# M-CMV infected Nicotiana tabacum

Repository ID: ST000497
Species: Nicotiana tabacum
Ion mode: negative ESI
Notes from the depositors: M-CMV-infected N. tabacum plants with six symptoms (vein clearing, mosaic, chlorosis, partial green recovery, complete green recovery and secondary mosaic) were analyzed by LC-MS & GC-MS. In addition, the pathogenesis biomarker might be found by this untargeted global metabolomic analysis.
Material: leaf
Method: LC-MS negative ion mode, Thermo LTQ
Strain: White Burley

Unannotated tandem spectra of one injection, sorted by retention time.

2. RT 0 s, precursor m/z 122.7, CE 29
strong (>30%): 123.0
medium (5-30%): 58.8 59.9 76.8 77.7 103.7 104.7
weak (<5%): 60.6 94.0 94.8

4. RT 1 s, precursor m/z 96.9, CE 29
strong (>30%): 96.7
weak (<5%): 52.7

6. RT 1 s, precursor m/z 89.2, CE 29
strong (>30%): 88.8
weak (<5%): 87.9

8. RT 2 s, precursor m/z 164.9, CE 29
strong (>30%): 101.7 120.9 135.8 136.8 149.0
medium (5-30%): 59.9 60.9 73.8 74.8 75.8 92.8 102.9 117.8 119.8 133.0 146.9 149.9 164.8

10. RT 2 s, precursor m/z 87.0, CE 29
strong (>30%): 86.7
medium (5-30%): 85.9

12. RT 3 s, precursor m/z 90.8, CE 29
strong (>30%): 90.7
weak (<5%): 88.9

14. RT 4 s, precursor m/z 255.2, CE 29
strong (>30%): 237.3 242.0 255.4
medium (5-30%): 112.8 193.1 197.0 209.9 210.8 227.1 236.6 238.0 239.0 240.3 241.0 245.8
weak (<5%): 161.3 171.0 188.1

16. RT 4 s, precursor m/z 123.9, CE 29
strong (>30%): 61.7 79.6
medium (5-30%): 123.9
weak (<5%): 92.7 104.8

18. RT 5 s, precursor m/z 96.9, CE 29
strong (>30%): 96.6
weak (<5%): 52.7

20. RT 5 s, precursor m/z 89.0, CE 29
strong (>30%): 88.9
medium (5-30%): 87.9

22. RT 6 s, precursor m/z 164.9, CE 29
strong (>30%): 101.7 121.0 136.8 148.9
medium (5-30%): 73.9 74.9 86.8 92.8 102.8 118.0 119.9 131.9 132.8 135.7 137.9 147.0 148.2 164.9

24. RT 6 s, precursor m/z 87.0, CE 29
strong (>30%): 86.8
medium (5-30%): 85.8

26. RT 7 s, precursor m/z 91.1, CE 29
strong (>30%): 90.8
weak (<5%): 71.9

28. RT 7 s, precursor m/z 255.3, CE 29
strong (>30%): 237.0 255.2
medium (5-30%): 195.4 210.1 212.1 226.8 238.2 240.9 242.8
weak (<5%): 150.0 181.8 210.7 211.3 213.3 223.0 225.9 231.9 240.2

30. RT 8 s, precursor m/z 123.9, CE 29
strong (>30%): 61.8 79.7
medium (5-30%): 78.6 104.7 123.9
weak (<5%): 59.8 103.9

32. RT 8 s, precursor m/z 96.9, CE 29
strong (>30%): 96.7
weak (<5%): 52.7

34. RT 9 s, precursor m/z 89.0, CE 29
strong (>30%): 88.8
weak (<5%): 59.0

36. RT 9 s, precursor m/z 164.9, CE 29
strong (>30%): 101.8 120.9 135.9 136.8 148.8 165.0
medium (5-30%): 72.8 73.8 74.9 75.9 92.9 100.9 102.8 103.9 119.7 131.8 132.9 147.0

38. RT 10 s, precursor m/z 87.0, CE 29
strong (>30%): 86.7
medium (5-30%): 86.0

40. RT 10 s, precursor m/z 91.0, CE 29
strong (>30%): 90.8
weak (<5%): 72.9

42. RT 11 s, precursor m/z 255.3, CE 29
strong (>30%): 237.1 255.5
medium (5-30%): 155.0 168.9 211.1 212.9 216.2 225.1 227.1 235.8 238.1 241.9
weak (<5%): 126.7 151.0 179.2 195.2 198.0 228.3

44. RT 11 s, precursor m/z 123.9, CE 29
strong (>30%): 61.8 79.6
medium (5-30%): 104.9 124.0

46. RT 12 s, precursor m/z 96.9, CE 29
strong (>30%): 96.6
weak (<5%): 52.6

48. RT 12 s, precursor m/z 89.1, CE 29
strong (>30%): 88.8
medium (5-30%): 88.2

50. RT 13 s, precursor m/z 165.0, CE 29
strong (>30%): 101.8 120.8 137.0 148.9
medium (5-30%): 59.7 73.2 73.9 74.9 84.0 92.8 100.8 102.8 118.0 132.9 135.9 146.9 147.9 164.9

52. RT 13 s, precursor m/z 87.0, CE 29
strong (>30%): 86.7
medium (5-30%): 85.9

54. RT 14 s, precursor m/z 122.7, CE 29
strong (>30%): 122.8
medium (5-30%): 59.0 59.8 77.7 103.7 104.9 120.8
weak (<5%): 94.0

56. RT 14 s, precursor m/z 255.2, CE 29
strong (>30%): 255.2
medium (5-30%): 113.2 116.8 182.9 193.0 211.2 212.0 229.8 234.7 237.0 238.2 242.5 253.7
weak (<5%): 125.0 192.1 195.0 196.8 213.2

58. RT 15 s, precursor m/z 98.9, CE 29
strong (>30%): 98.7
medium (5-30%): 54.7

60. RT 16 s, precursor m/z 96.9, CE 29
strong (>30%): 96.7
weak (<5%): 52.7

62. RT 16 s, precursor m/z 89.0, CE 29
strong (>30%): 88.7
medium (5-30%): 87.7

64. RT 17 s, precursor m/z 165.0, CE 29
strong (>30%): 101.8 120.8 136.8 148.9
medium (5-30%): 73.8 74.8 75.9 99.8 102.9 117.9 119.9 132.8 133.8 135.8 146.0 147.0 149.9 165.0

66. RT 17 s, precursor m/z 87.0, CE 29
strong (>30%): 86.6
medium (5-30%): 85.7

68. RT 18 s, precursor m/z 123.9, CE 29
strong (>30%): 61.8 79.6
medium (5-30%): 104.9 123.9

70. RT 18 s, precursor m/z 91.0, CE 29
strong (>30%): 90.7
weak (<5%): 70.9 88.8

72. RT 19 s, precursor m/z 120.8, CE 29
strong (>30%): 120.8
medium (5-30%): 92.9
weak (<5%): 60.8 92.0 100.8 102.8

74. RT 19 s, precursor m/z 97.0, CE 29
strong (>30%): 96.7
weak (<5%): 52.7 78.9

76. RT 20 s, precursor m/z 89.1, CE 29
strong (>30%): 88.8
weak (<5%): 58.9 70.9

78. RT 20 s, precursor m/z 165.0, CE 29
strong (>30%): 102.0 120.8 136.9 148.8 165.1
medium (5-30%): 73.9 74.9 75.9 92.9 101.3 102.8 114.7 119.9 132.8 136.0 145.8 147.0 150.0

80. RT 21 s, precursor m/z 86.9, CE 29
strong (>30%): 86.7
medium (5-30%): 85.7

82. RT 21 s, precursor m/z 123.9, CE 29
strong (>30%): 61.7 79.8
medium (5-30%): 79.1 105.0 123.9

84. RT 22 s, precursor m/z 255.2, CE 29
strong (>30%): 237.1 255.3
medium (5-30%): 208.9
weak (<5%): 79.6 89.0 125.8 161.7 196.9 197.9 209.5 211.2 218.1 226.3 228.1 229.1 234.4 238.5 242.9

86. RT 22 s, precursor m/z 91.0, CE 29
strong (>30%): 90.8
weak (<5%): 88.8

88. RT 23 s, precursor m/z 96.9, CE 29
strong (>30%): 96.8
weak (<5%): 52.7

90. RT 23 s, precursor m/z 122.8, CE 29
strong (>30%): 122.9
medium (5-30%): 77.8 103.9 104.9

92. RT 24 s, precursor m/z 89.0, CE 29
strong (>30%): 88.8
weak (<5%): 71.0 74.9

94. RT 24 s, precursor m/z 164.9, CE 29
strong (>30%): 102.0 120.9 136.9 148.9
medium (5-30%): 73.8 74.8 75.7 92.8 100.8 102.8 118.9 120.0 131.7 132.9 135.9 147.0 149.8 165.0

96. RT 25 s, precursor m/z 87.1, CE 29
strong (>30%): 86.7
medium (5-30%): 85.8

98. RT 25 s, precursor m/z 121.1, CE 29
strong (>30%): 120.8
medium (5-30%): 92.8
weak (<5%): 60.9 74.9 77.8 88.6 91.9 100.9 102.7

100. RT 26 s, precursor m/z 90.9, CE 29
strong (>30%): 90.8
weak (<5%): 89.0

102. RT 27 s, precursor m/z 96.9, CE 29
strong (>30%): 96.8
weak (<5%): 50.9 52.7

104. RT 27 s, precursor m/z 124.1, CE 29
strong (>30%): 61.6 79.6
medium (5-30%): 104.9 123.9
weak (<5%): 78.1 103.9 105.8

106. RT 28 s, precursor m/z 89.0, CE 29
strong (>30%): 88.7
medium (5-30%): 88.0

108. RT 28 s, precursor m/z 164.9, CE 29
strong (>30%): 101.9 121.0 135.9 136.9 146.9 148.7
medium (5-30%): 70.8 73.7 74.8 75.9 88.6 92.7 100.6 102.7 119.9 131.8 132.9 165.1

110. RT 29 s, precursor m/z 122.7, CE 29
strong (>30%): 122.8
medium (5-30%): 77.8 103.7
weak (<5%): 58.8 72.9 93.8 104.7

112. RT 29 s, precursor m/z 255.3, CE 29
strong (>30%): 237.1 255.2
medium (5-30%): 88.7 181.2 194.2 211.0 212.9 227.1 230.9 236.5 239.1 241.2 242.1 246.4
weak (<5%): 127.1 150.1 193.2 196.7

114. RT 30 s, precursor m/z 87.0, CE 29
strong (>30%): 86.8
medium (5-30%): 85.9

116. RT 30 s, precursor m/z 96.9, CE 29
strong (>30%): 96.6
weak (<5%): 52.6

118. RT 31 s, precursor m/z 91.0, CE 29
strong (>30%): 90.8
medium (5-30%): 89.9

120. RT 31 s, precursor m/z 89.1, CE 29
strong (>30%): 88.8
medium (5-30%): 87.8

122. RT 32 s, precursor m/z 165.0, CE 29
strong (>30%): 73.8 101.8 120.8 136.8 148.8 165.0
medium (5-30%): 73.0 74.8 92.8 100.7 103.0 120.0 121.8 131.8 132.7 135.8 146.4 149.9

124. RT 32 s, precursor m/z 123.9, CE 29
strong (>30%): 61.6 79.5
medium (5-30%): 104.7 123.9

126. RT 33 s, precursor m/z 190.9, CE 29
strong (>30%): 111.0
medium (5-30%): 172.9

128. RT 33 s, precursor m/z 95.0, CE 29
strong (>30%): 94.8
weak (<5%): 58.8 85.8

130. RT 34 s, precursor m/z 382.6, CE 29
strong (>30%): 191.0

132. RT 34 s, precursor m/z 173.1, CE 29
strong (>30%): 110.8 128.9
weak (<5%): 84.9

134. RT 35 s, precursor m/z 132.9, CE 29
strong (>30%): 132.8
medium (5-30%): 114.8

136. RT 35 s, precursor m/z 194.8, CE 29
strong (>30%): 96.8
medium (5-30%): 132.9

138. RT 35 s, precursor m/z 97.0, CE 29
strong (>30%): 96.7
weak (<5%): 78.9 87.9

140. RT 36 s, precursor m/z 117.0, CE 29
strong (>30%): 116.8
weak (<5%): 72.9 98.9 115.1

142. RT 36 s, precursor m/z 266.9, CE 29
strong (>30%): 132.7

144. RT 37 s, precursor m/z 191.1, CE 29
strong (>30%): 110.9 172.8

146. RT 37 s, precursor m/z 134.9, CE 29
strong (>30%): 134.9
weak (<5%): 74.8 88.8 115.9 116.9

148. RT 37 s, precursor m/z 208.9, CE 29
strong (>30%): 190.9
medium (5-30%): 131.9 134.9
